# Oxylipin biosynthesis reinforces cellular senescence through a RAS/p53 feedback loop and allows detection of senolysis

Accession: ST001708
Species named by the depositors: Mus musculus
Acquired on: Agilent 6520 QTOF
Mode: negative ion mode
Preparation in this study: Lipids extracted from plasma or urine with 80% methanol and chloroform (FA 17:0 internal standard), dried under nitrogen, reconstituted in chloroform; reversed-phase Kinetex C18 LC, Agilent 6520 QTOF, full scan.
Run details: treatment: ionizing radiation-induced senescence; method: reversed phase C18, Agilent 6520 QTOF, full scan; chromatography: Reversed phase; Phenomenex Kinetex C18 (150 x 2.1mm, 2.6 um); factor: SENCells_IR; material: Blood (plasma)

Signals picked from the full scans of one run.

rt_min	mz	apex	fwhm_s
22.79	533.454	1.4e4	34
22.83	185.190	3.4e3	53
22.83	639.460	3.1e3	14
22.83	331.264	2.8e3	40
22.84	297.226	5.0e3	45
22.88	337.236	2.3e4	36
22.89	381.334	4.1e3	18
22.91	383.233	2.5e3	11
22.91	153.091	2.4e3	67
22.93	255.233	7.3e5	38
22.93	384.935	6.6e3	11
22.93	534.460	5.7e3	33
22.93	960.762	2.9e3	35
22.98	961.766	2.4e3	29
23.03	391.208	6.8e3	15
23.10	559.469	2.6e3	24
23.13	613.541	5.3e4	18
23.13	391.209	4.3e3	12
23.15	141.090	2.6e3	63
23.18	765.546	8.9e3	88
23.18	185.186	2.4e3	6
23.20	154.973	2.2e4	106
23.21	110.984	5.8e3	94
23.23	248.960	3.6e4	58
23.23	389.302	3.4e3	30
23.38	764.543	1.9e4	76
23.38	1035.992	7.7e3	9
23.38	519.313	5.7e3	43
23.38	363.252	5.0e3	30
23.38	641.553	2.4e3	19
23.43	387.311	2.5e3	36
23.45	281.248	1.2e5	36
23.47	690.507	1.5e4	33
23.47	141.050	3.1e3	24
23.47	169.087	2.5e3	39
23.48	639.555	1.3e4	30
23.53	417.321	2.1e6	24
23.59	403.307	1.5e4	61
23.59	396.280	2.5e3	33
23.60	284.267	5.7e3	67
23.64	393.278	2.4e4	29
23.69	723.589	8.4e3	37
23.69	204.970	4.1e3	20
23.74	420.331	1.3e4	45
23.74	377.306	3.8e3	29
23.74	257.170	2.5e3	6
23.75	722.587	2.6e3	30
23.77	141.017	9.1e3	140
23.79	418.326	5.3e5	48
23.79	395.277	9.6e3	45
23.82	139.109	2.4e3	122
23.85	183.174	7.2e3	61
23.85	139.076	2.7e3	45
23.89	417.321	2.1e6	13
23.89	839.489	6.6e3	14
23.89	185.191	4.6e3	20
23.90	199.168	3.5e3	64
23.90	213.147	2.5e3	40
23.90	297.265	2.3e3	15
23.99	627.553	3.5e3	27
24.06	297.269	2.8e3	7
24.07	768.544	2.3e3	106
24.11	169.085	2.3e3	14
24.12	141.049	2.7e3	7
24.12	297.272	2.4e3	14
24.14	842.579	3.8e3	64
24.24	473.290	2.8e3	31
24.29	841.578	1.0e4	67
24.33	767.543	7.7e3	83
24.39	840.575	1.8e4	76
24.41	127.073	2.5e3	36
24.44	711.290	5.8e3	41
24.44	270.252	5.5e3	52
24.44	557.323	4.7e3	37
24.44	594.509	3.4e3	84
24.48	766.539	1.5e4	64
24.48	534.488	3.4e3	33
24.49	1035.993	9.5e3	18
24.49	555.326	6.1e3	35
24.49	226.978	3.4e3	175
24.54	790.556	3.8e4	97
24.54	269.248	2.6e4	56
24.60	872.560	2.8e3	41
24.65	791.559	1.8e4	97
24.65	517.300	2.6e3	20
24.68	141.050	3.2e3	35
24.71	867.591	4.9e3	23
24.73	716.523	2.8e4	27
24.78	127.071	2.4e3	17
24.83	718.530	3.7e3	84
24.85	865.502	3.4e4	15
24.85	431.344	2.4e3	24
24.88	327.235	2.8e3	12
24.97	660.516	2.5e3	22
24.98	127.073	2.5e3	13
25.00	493.423	4.8e3	18
25.00	734.553	2.6e3	25
25.03	659.512	5.8e3	29
25.05	733.548	5.7e3	18
25.05	431.339	4.3e3	29
25.05	213.148	2.9e3	43
25.08	792.558	9.2e3	130
25.10	866.589	1.1e4	33
25.10	702.596	3.1e3	91
25.10	517.295	2.5e3	21
25.10	868.595	2.4e3	19
25.13	793.560	5.2e3	103
25.15	199.168	3.1e3	33
25.30	843.524	2.5e3	8
25.32	841.508	8.0e3	12
25.35	389.306	7.3e3	62
25.39	155.104	2.5e3	19
25.40	423.377	3.9e3	28
25.40	725.529	2.3e3	12
25.45	402.330	4.4e3	39
25.45	213.148	3.1e3	5
25.47	507.435	3.0e3	18
25.49	423.380	4.8e3	34
25.50	401.326	1.4e4	45
25.57	867.587	5.9e3	30
25.66	1035.992	8.7e3	27
25.66	503.350	2.7e3	9
25.66	390.309	2.4e3	103
25.67	213.144	2.3e3	11
25.71	495.429	3.5e3	13
25.71	199.169	2.7e3	10
25.76	419.238	3.1e3	30
25.77	83.050	3.1e3	158
25.77	495.435	3.1e3	11
25.81	759.563	4.3e3	25
25.81	981.168	3.6e3	36
25.82	325.247	3.1e3	18
25.86	760.564	2.4e3	18
25.86	286.273	2.4e3	34
25.87	685.526	4.4e3	29
25.91	722.513	2.5e4	93
25.96	365.268	1.4e4	39
25.98	87.045	7.1e3	18
25.98	724.522	3.8e3	93
25.98	155.105	2.5e3	85
25.99	303.233	6.7e3	79
25.99	169.086	2.9e3	131
25.99	153.091	2.8e3	48
25.99	281.242	2.5e3	7
26.01	283.264	9.0e5	38
26.01	841.572	2.5e3	19
26.03	101.061	7.2e3	88
26.03	1014.808	5.0e3	42
26.03	493.415	2.6e3	24
26.03	145.051	2.3e3	36
26.04	589.517	8.2e3	36
26.04	99.081	6.3e3	108
26.06	285.270	2.1e4	39
26.06	366.271	3.8e3	36
26.08	325.252	3.9e3	16
26.08	115.039	3.2e3	58
26.09	103.040	5.3e3	541
26.09	99.045	4.8e3	224
26.09	155.071	2.9e3	69
26.11	723.517	1.3e4	96
26.11	1040.823	4.4e3	36
26.11	1015.809	4.2e3	40
26.13	127.040	6.5e3	39
26.13	97.030	2.6e3	660
26.14	110.985	3.8e3	136
26.16	487.397	6.8e3	36
26.16	867.576	4.1e3	5
26.18	115.076	5.3e3	27
26.18	493.422	2.4e3	28
26.19	127.072	3.5e3	70
26.19	793.555	2.7e3	17
26.21	509.435	3.9e3	13
26.23	141.052	3.5e3	138
26.25	111.045	3.5e3	143
26.25	139.076	3.3e3	79
26.25	509.445	3.2e3	10
26.25	868.525	2.4e3	15
26.26	213.148	3.4e3	94
26.26	445.246	3.2e3	28
26.28	867.543	5.0e3	14
26.31	309.278	3.3e3	34
26.36	417.322	9.0e3	24
26.36	459.327	4.8e3	79
26.36	774.618	2.4e3	12
26.36	824.446	2.3e3	52
26.43	793.546	2.4e3	15
26.45	427.216	5.7e3	48
26.46	358.311	2.8e3	43
26.51	655.423	6.6e3	40
26.51	680.319	5.2e3	39
26.53	444.250	6.5e3	24
26.55	205.159	3.6e3	43
26.55	281.246	3.0e3	54
26.55	360.156	3.0e3	45
26.58	85.030	3.2e3	536
26.60	359.154	8.6e3	47
26.62	679.317	1.3e4	36
26.62	883.541	2.6e3	19
26.62	199.167	2.3e3	26
26.67	816.575	1.6e4	112
26.67	431.140	7.2e3	41
26.67	703.593	2.4e3	27
26.68	443.247	1.7e4	12
26.68	749.533	7.7e3	94
26.68	223.027	2.7e3	35
26.77	748.529	1.6e4	95
26.77	867.592	3.2e3	8
26.77	995.190	2.5e3	42
26.78	325.307	2.4e3	46
26.83	129.056	4.8e3	176
26.92	817.577	8.9e3	155
26.97	445.353	2.5e4	21
26.97	818.579	3.1e3	56
26.97	794.411	2.6e3	36
27.02	774.620	3.3e3	18
27.02	869.538	2.8e3	9
27.02	907.551	2.6e3	21
27.04	141.090	3.3e3	28
27.07	446.357	6.7e3	45
27.07	384.934	3.0e3	25
27.12	1033.988	2.2e5	27
27.12	297.272	3.0e3	10
27.12	491.360	2.6e3	52
27.22	213.149	2.9e3	14
27.26	223.027	2.9e3	38
27.27	1034.990	4.9e4	27
27.27	907.541	3.0e3	15
27.29	747.615	2.7e3	28
27.31	673.528	3.9e3	34
27.32	409.312	2.0e4	40
27.32	747.584	3.4e3	18
27.36	491.329	2.6e3	36
27.39	199.168	2.7e3	27
27.42	819.519	1.4e4	17
27.47	780.360	2.5e3	130
27.52	1009.206	3.3e3	33
27.52	378.918	2.6e3	46
27.58	683.292	4.2e3	73
27.58	761.580	2.9e3	11
27.58	935.578	2.5e3	18
27.63	297.276	4.4e3	42
27.64	747.618	2.9e3	8
27.64	257.174	2.4e3	22
27.68	878.504	3.1e3	133
27.68	384.936	2.8e3	22
27.73	213.148	2.5e3	9
27.73	667.141	2.5e3	79
27.78	773.631	7.4e3	26
27.79	153.091	2.5e3	62
27.81	155.106	2.4e3	7
27.83	692.324	1.5e4	158
27.83	186.103	4.6e3	88
27.83	747.610	3.5e3	11
27.83	791.571	3.2e3	9
27.88	682.283	1.2e4	158
27.88	199.165	2.5e3	15
27.91	155.071	2.8e3	94
27.91	155.103	2.4e3	8
27.93	491.361	2.6e3	12
27.98	795.522	3.0e3	18
27.98	885.551	2.8e3	26
27.98	776.432	2.4e3	62
28.01	505.051	2.9e3	68
28.03	389.308	3.1e3	15
28.03	845.662	2.4e3	22
28.08	636.277	3.4e3	110
28.08	755.552	2.4e3	13
28.13	915.598	3.0e4	39
28.13	1029.593	2.8e3	10
28.15	465.430	5.4e3	63
28.18	724.295	2.4e3	45
28.18	918.609	2.3e3	39
28.21	491.326	3.3e3	30
28.21	466.433	2.3e3	61
28.23	213.147	3.2e3	32
28.27	742.539	1.9e4	94
28.27	715.579	2.9e3	74
28.28	199.169	3.3e3	57
28.28	913.584	3.3e3	47
28.28	636.474	2.4e3	42
28.28	762.573	2.3e3	23
28.30	766.539	1.7e4	106
28.33	636.268	7.0e3	42
28.33	761.575	4.5e3	75
28.33	1023.222	2.5e3	39
28.33	760.527	2.4e3	67
28.40	769.557	3.4e3	206
28.42	793.566	2.7e3	70
28.43	774.546	1.3e4	86
28.43	777.575	2.6e3	20
28.45	768.551	7.4e3	61
28.45	522.488	4.9e3	33
28.47	491.328	3.4e3	9
28.47	169.087	2.8e3	81
28.48	229.178	2.7e3	7
28.53	775.559	7.4e3	24
28.53	384.935	2.8e3	29
28.53	257.171	2.4e3	18
28.53	637.273	2.4e3	26
28.53	755.567	2.3e3	5
28.55	775.549	6.9e3	79
28.57	750.543	9.8e3	88
28.59	789.568	6.7e3	26
28.59	185.191	5.5e3	35
28.59	818.578	2.6e3	92
28.62	479.439	2.7e3	20
28.64	582.510	4.5e3	79
28.64	768.543	2.9e3	27
28.64	229.174	2.4e3	10
28.69	1033.988	2.4e5	9
28.69	825.598	3.5e3	9
28.69	429.357	3.3e3	42
28.72	327.235	2.8e3	42
28.74	842.590	8.3e3	79
28.79	641.562	3.7e3	12
28.79	777.563	2.4e3	39
28.79	767.383	2.3e3	24
28.80	183.174	7.5e3	370
28.84	1035.992	1.0e4	10
28.84	824.578	7.1e3	55
28.84	912.578	2.3e3	22
28.85	747.624	3.9e3	85
28.94	229.171	2.7e3	14
28.96	699.559	8.0e3	131
28.99	312.298	1.2e4	42
28.99	758.578	4.5e3	42
28.99	867.599	2.6e3	42
28.99	935.579	2.5e3	27
29.02	698.556	5.5e3	31
29.02	713.494	2.3e3	15
29.04	776.431	3.2e3	55
29.04	759.581	2.8e3	27
29.04	862.564	2.3e3	51
29.07	701.540	3.6e3	73
29.09	788.543	1.8e4	91
29.09	683.296	3.1e3	30
29.11	311.295	4.9e4	42
29.11	761.572	2.7e3	10
29.14	749.536	2.5e3	27
29.16	789.549	8.6e3	106
29.19	773.632	1.0e4	36
29.19	787.534	5.3e3	48
29.21	257.173	2.6e3	105
29.24	804.574	2.4e3	10
29.28	712.493	8.2e3	39
29.28	127.072	3.2e3	81
29.29	786.528	1.0e4	42
29.29	774.627	7.3e3	45
29.29	585.332	3.3e3	22
29.29	491.360	2.7e3	15
29.29	737.538	2.6e3	19
29.33	303.233	2.7e3	29
29.34	1033.988	2.5e5	7
29.39	738.347	4.0e3	403
29.43	479.442	2.4e3	20
29.44	825.597	3.2e3	15
29.44	736.528	3.0e3	76
29.44	755.558	2.6e3	32
29.44	229.174	2.5e3	16
29.48	642.575	1.3e4	100
29.48	713.497	3.8e3	46
29.49	790.556	1.2e4	68
29.49	213.148	3.2e3	73
29.49	749.541	2.8e3	23
29.54	1035.991	1.0e4	12
29.54	720.497	6.2e3	38
29.54	850.593	2.6e3	51
29.54	384.935	2.6e3	19
29.58	129.056	4.9e3	245
29.60	773.632	1.1e4	14
29.61	846.673	2.6e3	36
29.65	721.506	3.6e3	45
29.65	863.621	2.3e3	21
29.66	141.090	3.1e3	76
29.68	577.518	3.4e3	26
29.70	812.545	6.8e3	45
29.70	386.343	3.9e3	48
29.71	213.145	2.5e3	13
29.73	738.512	5.2e3	91
29.75	641.563	4.1e3	18
29.75	813.549	3.6e3	42
29.75	199.167	3.3e3	13
29.75	491.358	2.8e3	33
29.76	887.557	3.0e3	27
29.78	729.593	7.1e3	26
29.78	739.518	2.8e3	61
29.78	327.233	2.6e3	19
29.80	885.549	1.5e4	26
29.81	141.052	3.1e3	112
29.81	169.086	3.0e3	131
29.81	153.091	2.5e3	61
29.83	762.514	4.0e3	27
29.85	886.553	9.0e3	27
29.85	762.524	5.4e3	43
29.90	763.523	3.2e3	41
29.95	773.634	1.2e4	11
29.95	747.517	3.5e3	38
29.95	749.540	2.9e3	23
29.95	935.579	2.8e3	21
30.02	97.065	3.2e3	658
